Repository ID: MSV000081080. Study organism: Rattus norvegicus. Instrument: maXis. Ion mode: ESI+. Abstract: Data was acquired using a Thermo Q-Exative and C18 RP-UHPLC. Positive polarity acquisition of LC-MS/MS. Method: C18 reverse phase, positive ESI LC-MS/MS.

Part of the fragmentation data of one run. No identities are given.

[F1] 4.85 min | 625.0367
125.991[1]; 245.934[1]; 267.940[1]; 269.937[2]; 274.933[1]; 287.947[1]; 289.943[2]; 290.928[1]; 291.938[1]; 329.957[1]; 331.953[2]; 351.960[2]; 352.946[1]; 353.955[1]; 393.970[5]; 394.970[1]; 395.966[1]; 413.977[3]; 415.972[3]; 455.986[3]; 457.983[2]; 475.992[5]; 477.988[6]; 478.989[2]; 540.004[16]; 541.007[5]; 558.016[5]; 622.028[100]; 623.031[36]

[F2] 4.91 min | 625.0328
125.990[1]; 245.937[1]; 267.942[1]; 269.935[2]; 289.943[2]; 290.928[1]; 309.950[1]; 329.956[1]; 331.954[3]; 333.950[1]; 351.960[2]; 353.954[1]; 393.969[4]; 413.976[3]; 415.972[2]; 455.986[4]; 475.994[3]; 477.988[6]; 478.989[1]; 540.005[14]; 541.008[3]; 558.015[5]; 559.018[1]; 622.028[100]; 623.030[34]

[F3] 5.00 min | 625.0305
125.991[1]; 245.937[1]; 247.933[1]; 269.937[2]; 287.947[1]; 289.941[2]; 290.926[1]; 329.959[1]; 331.953[2]; 351.961[2]; 393.970[5]; 413.975[4]; 415.971[3]; 455.986[3]; 457.981[2]; 475.992[4]; 476.998[1]; 477.988[6]; 478.986[2]; 540.005[16]; 541.006[4]; 558.014[5]; 559.020[2]; 622.028[100]; 623.031[32]

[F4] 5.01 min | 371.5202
82.028[31]; 85.019[29]; 119.095[31]; 144.004[28]; 174.157[30]; 186.976[40]; 243.936[32]; 247.935[100]; 249.967[42]; 265.057[33]; 267.989[30]; 285.947[37]; 289.938[33]; 296.938[33]; 297.934[28]; 297.987[57]; 306.995[33]; 307.992[30]; 311.951[48]; 317.999[31]; 319.002[31]; 355.951[46]

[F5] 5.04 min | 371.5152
105.012[45]; 138.992[47]; 186.021[45]; 195.085[48]; 243.937[49]; 247.930[88]; 265.945[52]; 270.297[49]; 285.951[55]; 289.999[54]; 297.984[100]; 331.950[63]; 333.947[54]; 353.959[50]

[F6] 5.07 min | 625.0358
125.991[1]; 247.933[1]; 269.936[2]; 287.947[1]; 289.943[2]; 290.926[2]; 291.935[1]; 311.947[1]; 329.958[1]; 331.952[4]; 351.960[2]; 353.955[1]; 393.969[5]; 395.966[1]; 413.976[4]; 415.972[3]; 455.986[4]; 457.984[1]; 475.992[4]; 476.998[1]; 477.988[7]; 478.991[2]; 540.005[18]; 541.006[5]; 558.015[5]; 559.018[1]; 622.029[100]; 623.031[39]

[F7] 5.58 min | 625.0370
245.934[1]; 269.936[1]; 289.943[2]; 290.927[1]; 311.948[1]; 331.952[3]; 351.960[2]; 353.953[1]; 393.970[5]; 395.965[1]; 413.976[3]; 415.971[3]; 455.986[4]; 457.982[1]; 475.992[4]; 477.987[6]; 478.989[2]; 540.005[15]; 541.007[3]; 558.015[6]; 559.020[2]; 622.027[100]; 623.030[35]

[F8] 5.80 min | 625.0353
125.993[1]; 247.932[1]; 274.932[1]; 287.946[1]; 289.942[2]; 290.928[1]; 291.939[2]; 331.952[2]; 351.960[2]; 353.954[1]; 373.964[1]; 393.969[4]; 413.977[3]; 415.972[2]; 455.987[4]; 457.983[1]; 475.993[4]; 477.988[6]; 540.005[15]; 541.007[5]; 558.015[4]; 559.020[1]; 622.028[100]; 623.031[36]

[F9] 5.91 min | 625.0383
247.930[1]; 274.933[1]; 287.945[2]; 289.944[1]; 291.935[1]; 311.945[1]; 329.957[1]; 331.952[2]; 351.960[2]; 393.970[4]; 413.976[3]; 415.972[2]; 455.985[3]; 457.984[1]; 475.993[3]; 477.988[6]; 478.988[1]; 540.005[15]; 541.009[4]; 558.015[5]; 559.017[1]; 622.029[100]; 623.030[34]

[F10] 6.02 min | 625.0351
247.931[1]; 287.947[1]; 289.941[2]; 290.926[2]; 309.950[1]; 331.952[2]; 333.948[2]; 349.962[1]; 351.959[2]; 352.944[1]; 353.954[1]; 373.966[1]; 393.969[5]; 413.974[3]; 415.973[3]; 455.987[3]; 457.985[1]; 475.992[5]; 477.987[6]; 540.005[15]; 541.008[4]; 558.016[4]; 559.018[1]; 622.028[100]; 623.031[33]

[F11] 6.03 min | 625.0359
245.937[1]; 246.918[1]; 247.934[1]; 269.938[1]; 274.931[1]; 287.947[2]; 289.942[2]; 290.926[2]; 311.946[1]; 329.958[2]; 331.953[3]; 333.949[2]; 349.966[1]; 351.959[3]; 352.949[1]; 353.955[1]; 393.970[6]; 394.968[1]; 413.976[3]; 415.971[4]; 455.986[4]; 457.984[2]; 475.992[6]; 477.989[8]; 540.005[15]; 541.009[3]; 558.015[5]; 559.019[2]; 622.028[100]; 623.031[36]

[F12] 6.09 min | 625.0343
125.992[1]; 245.937[1]; 247.932[1]; 267.940[2]; 269.935[2]; 274.933[1]; 287.949[1]; 289.944[2]; 290.926[1]; 291.940[2]; 292.922[1]; 331.953[3]; 333.951[1]; 351.959[2]; 371.967[1]; 373.964[2]; 393.970[5]; 395.964[1]; 413.976[3]; 415.972[3]; 455.987[5]; 457.981[1]; 475.994[5]; 476.995[1]; 477.989[6]; 478.987[1]; 540.005[15]; 541.009[3]; 558.015[7]; 622.029[100]; 623.030[36]

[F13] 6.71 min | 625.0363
125.993[1]; 247.931[1]; 269.937[1]; 287.947[1]; 289.942[2]; 290.927[1]; 311.948[1]; 331.952[3]; 333.948[1]; 349.963[1]; 351.959[2]; 393.968[4]; 411.979[1]; 413.975[3]; 415.971[3]; 455.986[3]; 457.983[2]; 475.992[4]; 477.988[5]; 478.987[1]; 540.005[13]; 541.008[3]; 558.016[5]; 559.019[2]; 622.029[100]; 623.031[37]

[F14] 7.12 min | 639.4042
109.102[5]; 164.927[4]; 169.097[5]; 171.067[5]; 174.900[6]; 186.013[4]; 216.097[5]; 257.038[5]; 266.922[6]; 270.193[5]; 309.012[5]; 322.218[5]; 330.892[6]; 333.188[4]; 338.076[6]; 339.224[9]; 357.196[8]; 357.238[5]; 369.072[5]; 384.920[5]; 392.988[6]; 395.191[5]; 399.228[5]; 415.036[6]; 446.075[5]; 451.221[5]; 493.187[5]; 506.789[5]; 523.446[5]; 537.885[5]; 553.309[13]; 581.426[5]; 599.965[5]; 600.223[4]; 617.454[4]; 639.406[100]

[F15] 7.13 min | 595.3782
54.040[6]; 80.946[5]; 117.075[6]; 165.080[6]; 177.113[5]; 245.094[6]; 255.053[5]; 269.275[6]; 273.053[6]; 282.920[5]; 284.182[7]; 293.081[5]; 293.206[8]; 301.138[5]; 302.138[5]; 313.125[5]; 317.169[5]; 320.990[8]; 321.229[5]; 323.261[5]; 345.193[5]; 409.087[5]; 409.188[6]; 415.189[5]; 424.907[5]; 450.060[6]; 467.780[6]; 475.304[5]; 493.483[6]; 509.278[8]; 520.734[5]; 523.078[5]; 529.316[6]; 553.212[5]; 555.543[6]; 595.380[100]

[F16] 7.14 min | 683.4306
111.117[11]; 134.125[10]; 144.040[8]; 185.182[9]; 218.098[13]; 243.115[10]; 279.048[9]; 284.963[9]; 286.119[9]; 287.985[8]; 314.227[9]; 319.872[9]; 320.894[13]; 335.125[8]; 341.260[8]; 345.235[12]; 353.288[10]; 359.006[9]; 381.202[10]; 385.168[8]; 386.232[10]; 387.181[10]; 390.883[10]; 398.121[9]; 399.172[10]; 399.912[9]; 401.229[9]; 412.149[8]; 522.146[11]; 533.161[9]; 563.264[10]; 597.306[14]; 622.057[12]; 623.357[9]; 629.038[9]; 683.431[100]

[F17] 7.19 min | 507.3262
131.080[8]; 140.069[11]; 157.015[7]; 163.119[9]; 164.922[10]; 171.061[8]; 177.123[8]; 179.068[9]; 209.124[10]; 219.009[8]; 243.125[10]; 245.112[8]; 265.087[8]; 286.099[8]; 301.144[10]; 321.202[8]; 321.300[9]; 323.256[7]; 331.166[7]; 332.256[7]; 335.959[8]; 338.207[7]; 349.194[8]; 349.933[9]; 357.170[7]; 357.227[15]; 359.216[8]; 365.202[8]; 373.719[8]; 379.920[8]; 397.189[8]; 410.073[9]; 424.149[8]; 431.732[7]; 499.920[11]; 507.328[100]

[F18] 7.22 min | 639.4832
158.001[10]; 159.813[12]; 268.900[11]; 277.138[9]; 277.214[9]; 279.064[10]; 303.092[9]; 311.184[20]; 312.189[9]; 321.212[40]; 322.234[10]; 323.260[9]; 332.749[10]; 339.016[11]; 339.220[65]; 340.230[37]; 341.263[11]; 341.722[9]; 345.234[12]; 349.227[9]; 355.188[15]; 355.220[21]; 357.230[100]; 358.234[23]; 359.230[22]; 360.261[10]; 363.229[11]; 373.219[16]; 375.241[54]; 420.032[11]; 435.130[10]; 463.075[9]; 583.018[10]; 583.167[10]; 637.654[9]; 639.482[36]

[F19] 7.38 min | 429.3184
135.082[5]; 175.906[6]; 207.102[6]; 208.012[7]; 209.026[5]; 223.109[5]; 236.087[10]; 239.093[6]; 239.986[5]; 241.123[6]; 243.140[6]; 276.021[7]; 311.292[17]; 312.293[5]; 316.875[5]; 316.964[5]; 324.323[12]; 326.341[5]; 332.184[6]; 334.209[5]; 340.221[5]; 343.219[6]; 350.168[7]; 355.202[9]; 357.215[7]; 358.825[8]; 360.201[5]; 370.207[5]; 371.134[5]; 371.184[6]; 372.159[5]; 387.233[7]; 395.100[5]; 395.159[6]; 413.858[7]; 429.317[100]

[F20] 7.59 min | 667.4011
130.998[11]; 142.952[16]; 209.981[12]; 211.025[11]; 221.005[11]; 225.085[12]; 235.129[10]; 243.078[10]; 255.148[12]; 257.108[13]; 275.156[12]; 300.878[13]; 323.087[11]; 323.216[11]; 327.077[13]; 331.178[12]; 340.192[13]; 343.176[12]; 344.909[10]; 360.136[12]; 365.267[13]; 370.115[10]; 371.191[10]; 373.181[12]; 377.209[11]; 389.250[12]; 441.214[13]; 441.297[10]; 461.237[13]; 465.105[10]; 535.159[12]; 558.057[13]; 571.774[13]; 608.403[11]; 632.018[12]; 667.403[100]

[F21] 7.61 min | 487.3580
95.112[6]; 120.987[6]; 128.965[8]; 131.089[8]; 147.009[8]; 150.054[10]; 171.111[7]; 189.147[8]; 193.193[7]; 199.989[7]; 212.240[8]; 213.141[7]; 225.043[9]; 247.205[8]; 259.232[7]; 263.074[8]; 263.109[8]; 267.169[7]; 273.225[7]; 291.229[8]; 317.385[6]; 320.111[7]; 325.271[6]; 333.069[11]; 340.239[6]; 344.898[6]; 350.960[7]; 355.290[9]; 356.002[8]; 371.267[8]; 383.120[7]; 387.264[7]; 401.189[7]; 404.049[6]; 427.184[10]; 487.359[100]

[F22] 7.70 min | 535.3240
185.136[9]; 188.039[9]; 196.055[9]; 199.059[9]; 208.047[8]; 219.127[9]; 220.081[9]; 224.033[10]; 249.185[8]; 256.270[10]; 267.168[10]; 270.193[10]; 284.735[10]; 285.111[8]; 285.171[41]; 293.367[9]; 303.183[67]; 304.202[9]; 304.239[13]; 305.211[9]; 308.076[13]; 310.912[11]; 321.234[11]; 322.206[12]; 323.953[10]; 326.215[9]; 343.225[10]; 345.245[9]; 349.101[8]; 352.907[8]; 399.137[8]; 444.842[10]; 515.409[9]; 532.387[22]; 533.391[9]; 535.322[100]

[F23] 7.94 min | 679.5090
122.070[5]; 133.086[5]; 164.919[5]; 177.166[4]; 206.918[4]; 208.974[4]; 237.746[4]; 244.090[4]; 261.024[5]; 303.217[5]; 305.244[9]; 306.247[5]; 336.058[4]; 340.214[4]; 341.252[6]; 341.304[6]; 342.160[4]; 346.247[4]; 347.302[5]; 349.233[5]; 349.268[15]; 351.248[100]; 351.298[8]; 352.201[4]; 352.252[21]; 353.260[8]; 353.300[4]; 355.172[6]; 355.184[3]; 355.346[4]; 361.077[4]; 361.265[4]; 378.268[4]; 405.200[4]; 522.264[4]; 677.469[10]

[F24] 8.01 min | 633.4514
120.963[13]; 175.990[9]; 199.110[9]; 201.134[12]; 244.941[13]; 253.145[9]; 273.980[10]; 291.124[11]; 301.144[17]; 303.186[11]; 305.246[15]; 318.679[10]; 318.991[9]; 322.912[10]; 325.271[11]; 327.177[11]; 327.226[19]; 334.180[9]; 334.252[9]; 336.065[10]; 341.043[14]; 343.228[9]; 351.247[12]; 353.090[9]; 365.136[9]; 401.246[12]; 407.151[11]; 424.943[11]; 443.162[9]; 459.919[11]; 506.301[9]; 547.201[11]; 586.205[10]; 597.459[10]; 629.701[11]; 633.451[100]

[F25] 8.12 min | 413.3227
81.990[11]; 117.954[8]; 119.086[11]; 128.052[9]; 129.053[9]; 155.108[11]; 157.918[11]; 164.921[10]; 165.098[11]; 170.992[10]; 198.045[10]; 201.047[10]; 210.976[9]; 211.149[9]; 214.246[13]; 215.108[10]; 217.101[12]; 229.033[10]; 240.926[10]; 260.042[9]; 261.217[11]; 295.086[14]; 299.126[9]; 311.287[10]; 328.229[10]; 339.214[9]; 343.216[11]; 351.158[10]; 352.933[10]; 354.077[10]; 366.141[8]; 372.322[9]; 374.246[10]; 398.103[12]; 405.288[10]; 413.323[100]

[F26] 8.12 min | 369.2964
95.081[11]; 108.091[9]; 109.102[9]; 131.089[11]; 135.116[11]; 140.001[14]; 144.996[9]; 160.953[11]; 166.091[11]; 174.094[8]; 175.109[12]; 185.022[10]; 186.060[11]; 194.137[10]; 202.128[11]; 202.971[9]; 203.175[8]; 224.164[9]; 239.059[9]; 240.001[8]; 244.170[9]; 248.981[8]; 276.979[9]; 314.068[10]; 316.090[9]; 317.201[10]; 324.324[14]; 325.206[8]; 325.255[8]; 325.335[8]; 327.226[25]; 328.238[19]; 337.130[8]; 353.419[11]; 367.778[9]; 369.296[100]

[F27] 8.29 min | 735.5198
179.007[9]; 197.131[8]; 248.203[6]; 269.076[8]; 273.096[9]; 276.979[7]; 277.002[7]; 277.218[6]; 317.218[9]; 332.086[8]; 339.924[8]; 351.248[8]; 353.965[7]; 355.264[7]; 357.226[8]; 365.251[9]; 373.233[7]; 380.188[6]; 385.134[7]; 391.178[9]; 391.280[8]; 392.228[8]; 406.971[8]; 417.116[8]; 429.199[11]; 457.322[7]; 469.548[7]; 503.206[8]; 549.357[8]; 613.326[7]; 621.194[8]; 675.569[8]; 694.927[8]; 709.387[8]; 724.787[8]; 735.518[100]

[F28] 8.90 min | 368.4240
73.082[6]; 87.071[7]; 118.980[7]; 124.086[8]; 131.093[10]; 135.084[11]; 136.012[7]; 136.086[7]; 151.037[7]; 161.092[5]; 179.071[11]; 185.889[7]; 191.990[7]; 204.060[6]; 204.188[8]; 208.199[6]; 211.091[6]; 216.132[8]; 256.117[8]; 265.145[10]; 268.271[6]; 282.064[8]; 285.175[7]; 293.156[7]; 303.225[10]; 306.838[5]; 310.057[7]; 322.398[5]; 323.216[9]; 324.325[25]; 325.317[5]; 326.397[6]; 327.189[11]; 329.252[6]; 352.119[8]; 368.424[100]

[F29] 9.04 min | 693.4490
88.979[12]; 95.083[10]; 97.101[9]; 125.093[9]; 162.908[8]; 180.107[9]; 186.123[9]; 200.931[12]; 211.096[12]; 263.141[8]; 264.837[9]; 328.246[8]; 329.219[11]; 339.224[8]; 352.709[9]; 365.141[9]; 370.807[11]; 377.209[8]; 413.089[9]; 429.285[8]; 437.211[21]; 437.280[9]; 441.167[8]; 483.224[10]; 505.351[11]; 506.352[9]; 589.207[8]; 610.532[11]; 616.337[8]; 645.360[9]; 646.543[8]; 689.873[8]; 690.296[8]; 691.461[18]; 691.534[18]; 693.453[100]

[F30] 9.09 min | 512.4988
87.898[6]; 92.125[5]; 95.085[5]; 102.092[12]; 167.817[6]; 182.014[7]; 184.204[5]; 184.955[7]; 228.233[8]; 229.057[6]; 230.081[5]; 256.262[100]; 257.264[19]; 258.259[5]; 263.822[6]; 268.085[7]; 274.273[8]; 276.281[6]; 283.261[39]; 284.263[22]; 284.295[5]; 286.088[5]; 294.116[5]; 311.279[5]; 312.298[5]; 327.224[6]; 354.073[6]; 368.862[7]; 429.211[6]; 469.298[5]; 469.372[6]; 509.266[5]; 510.335[16]; 510.482[5]; 510.852[14]; 512.501[92]

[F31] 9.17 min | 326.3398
88.074[19]; 95.082[10]; 101.065[12]; 103.072[15]; 107.088[10]; 111.083[14]; 121.101[14]; 124.086[16]; 125.086[11]; 139.073[11]; 139.118[13]; 142.121[16]; 149.138[16]; 150.062[12]; 158.153[11]; 168.079[10]; 181.993[12]; 185.130[14]; 201.202[11]; 217.066[10]; 223.153[13]; 228.194[17]; 242.147[10]; 250.165[13]; 256.273[14]; 257.267[10]; 265.248[12]; 266.240[11]; 267.263[17]; 269.866[15]; 295.106[11]; 303.283[14]; 311.312[14]; 324.221[12]; 324.329[15]; 326.340[100]

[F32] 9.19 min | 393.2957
70.916[3]; 87.992[4]; 89.002[3]; 95.092[5]; 96.092[3]; 107.051[4]; 120.079[3]; 121.029[3]; 121.090[4]; 128.033[4]; 149.023[100]; 149.094[3]; 150.027[21]; 151.029[8]; 153.015[4]; 158.992[5]; 161.021[3]; 167.031[5]; 173.090[3]; 180.109[3]; 182.044[3]; 199.045[3]; 231.050[3]; 258.084[4]; 277.221[4]; 281.168[7]; 287.260[4]; 309.018[4]; 324.253[3]; 335.321[3]; 341.072[4]; 345.312[4]; 349.228[4]; 381.184[3]; 391.217[5]; 393.295[20]

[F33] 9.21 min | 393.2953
97.028[4]; 113.133[4]; 121.027[4]; 123.062[4]; 125.115[4]; 135.077[4]; 137.840[3]; 140.071[5]; 145.140[4]; 148.994[4]; 149.023[100]; 150.028[13]; 150.056[5]; 156.065[4]; 162.067[3]; 167.034[5]; 175.118[3]; 178.048[4]; 179.034[3]; 183.080[3]; 191.099[4]; 193.049[3]; 196.058[3]; 197.044[3]; 199.056[4]; 206.115[3]; 226.124[4]; 232.139[3]; 252.001[4]; 259.052[4]; 280.174[3]; 303.223[4]; 349.235[9]; 350.233[3]; 391.286[4]; 393.295[18]

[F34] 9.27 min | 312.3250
56.989[7]; 91.056[7]; 96.012[8]; 116.111[7]; 117.109[10]; 120.079[6]; 121.073[8]; 127.931[6]; 138.062[7]; 142.124[8]; 142.937[7]; 149.021[8]; 159.079[8]; 173.131[6]; 177.168[7]; 183.115[8]; 185.082[9]; 194.125[7]; 212.231[8]; 217.025[6]; 224.974[5]; 228.179[6]; 228.227[6]; 230.133[5]; 236.117[5]; 237.090[5]; 253.164[6]; 256.136[9]; 256.228[10]; 267.071[6]; 269.148[8]; 269.190[6]; 291.884[9]; 296.176[7]; 310.307[11]; 312.325[100]

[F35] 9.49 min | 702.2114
108.091[15]; 109.106[16]; 121.945[13]; 131.016[13]; 149.044[19]; 152.031[13]; 196.838[14]; 207.029[14]; 208.035[13]; 223.064[49]; 224.065[13]; 224.086[18]; 225.045[40]; 227.018[21]; 281.052[33]; 282.052[12]; 285.008[31]; 297.084[14]; 299.060[48]; 300.057[27]; 301.068[14]; 315.182[12]; 341.023[24]; 342.996[12]; 343.186[12]; 355.067[89]; 356.066[34]; 356.130[13]; 357.069[29]; 359.027[100]; 360.032[23]; 371.105[35]; 409.292[15]; 496.809[16]; 590.753[17]; 679.444[17]

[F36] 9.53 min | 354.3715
88.073[5]; 93.070[4]; 102.092[7]; 103.090[6]; 111.114[4]; 114.094[4]; 138.048[3]; 144.138[6]; 147.079[4]; 151.035[3]; 152.036[3]; 154.129[4]; 172.168[4]; 175.147[4]; 186.186[3]; 196.052[3]; 199.963[3]; 200.204[3]; 214.985[3]; 229.126[3]; 231.137[3]; 256.165[4]; 262.265[3]; 271.154[3]; 279.203[3]; 283.093[3]; 283.816[3]; 284.295[29]; 285.296[13]; 286.301[6]; 311.182[3]; 334.096[3]; 339.143[3]; 343.894[3]; 352.140[4]; 354.369[100]

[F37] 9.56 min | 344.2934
108.033[5]; 136.023[8]; 141.064[7]; 143.013[5]; 144.004[8]; 147.117[7]; 153.128[7]; 171.887[5]; 179.989[5]; 183.094[5]; 184.890[5]; 187.078[10]; 188.112[8]; 215.863[6]; 217.112[8]; 219.171[7]; 225.222[7]; 229.195[5]; 230.123[5]; 230.150[5]; 246.200[8]; 247.727[7]; 256.270[7]; 261.223[7]; 271.154[6]; 273.166[5]; 286.310[5]; 299.156[6]; 302.255[7]; 319.210[8]; 320.210[7]; 328.263[15]; 330.112[5]; 330.277[10]; 331.162[7]; 344.294[100]

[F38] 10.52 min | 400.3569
115.970[11]; 116.064[8]; 123.118[10]; 135.001[10]; 141.092[8]; 147.045[12]; 147.115[10]; 158.822[9]; 161.021[10]; 163.158[9]; 172.134[11]; 188.115[10]; 191.143[10]; 199.077[8]; 233.076[23]; 247.934[10]; 250.039[11]; 275.212[9]; 275.919[8]; 282.302[8]; 283.141[10]; 284.792[9]; 297.166[12]; 306.982[10]; 309.185[9]; 310.310[8]; 314.137[8]; 326.211[8]; 328.261[9]; 331.205[8]; 343.176[11]; 354.983[9]; 372.134[8]; 380.169[9]; 385.336[10]; 400.357[100]

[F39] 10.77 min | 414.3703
61.064[11]; 90.974[11]; 108.082[10]; 145.061[8]; 147.120[7]; 152.088[7]; 173.099[8]; 182.960[8]; 218.022[8]; 221.991[7]; 235.102[7]; 241.123[9]; 244.167[7]; 247.093[8]; 255.154[9]; 278.208[9]; 281.141[7]; 281.174[7]; 282.202[8]; 299.193[13]; 310.096[10]; 310.927[7]; 322.366[8]; 327.167[9]; 327.220[8]; 336.102[8]; 344.217[11]; 354.077[9]; 371.191[8]; 371.237[7]; 381.174[7]; 381.799[10]; 398.343[8]; 412.206[9]; 412.299[14]; 414.373[100]

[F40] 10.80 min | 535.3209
163.000[15]; 171.057[11]; 178.996[12]; 183.062[11]; 185.940[16]; 186.907[11]; 207.067[13]; 232.027[13]; 234.033[16]; 255.129[13]; 259.969[12]; 276.067[12]; 279.141[15]; 280.125[14]; 280.255[10]; 292.037[16]; 300.930[14]; 301.211[24]; 311.295[12]; 318.787[11]; 325.206[12]; 343.217[10]; 347.121[12]; 353.251[11]; 359.172[15]; 365.161[13]; 375.054[10]; 411.798[11]; 431.311[12]; 469.398[11]; 489.050[11]; 491.388[10]; 492.344[11]; 532.346[15]; 532.399[10]; 535.321[100]
